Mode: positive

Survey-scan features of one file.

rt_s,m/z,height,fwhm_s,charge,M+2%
234,552.089,1.6e4,2,2,-
234,728.459,1.1e4,2,3,-
234,730.111,7.3e3,2,3,-
234,552.340,1.8e4,2,-,-
234,551.103,1.7e4,2,-,-
234,551.355,1.1e4,2,-,-
234,553.331,7.8e3,2,-,-
234,553.582,6.9e3,2,-,-
234,783.570,6.0e3,14,-,-
235,563.099,1.8e4,2,2,-
235,745.118,7.5e3,2,3,-
235,562.110,1.9e4,2,-,-
235,563.349,1.9e4,2,-,-
235,561.859,1.5e4,2,2,-
235,564.593,9.5e3,2,-,-
235,743.129,9.5e3,2,3,-
235,557.850,5.8e3,2,-,-
236,574.355,2.3e4,2,-,-
236,573.116,2.1e4,2,-,-
236,574.106,1.9e4,2,2,-
236,572.864,1.9e4,2,2,-
236,757.807,1.0e4,2,-,-
236,575.596,1.0e4,2,-,-
236,568.861,6.3e3,2,-,-
236,585.612,1.6e4,2,-,-
236,585.862,6.2e3,2,-,-
236,584.123,2.5e4,2,-,-
236,585.361,2.1e4,2,-,-
236,583.872,1.8e4,2,2,-
236,586.351,1.0e4,2,-,-
236,772.486,8.8e3,2,3,-
236,774.466,6.8e3,2,3,-
236,579.867,5.9e3,1,-,-
236,590.870,7.0e3,2,-,-
236,784.585,6.6e3,5,-,-
236,596.868,6.5e3,2,-,-
236,789.150,5.8e3,2,-,-
237,595.129,2.5e4,2,-,-
237,596.369,2.3e4,2,-,-
237,596.117,2.0e4,2,2,-
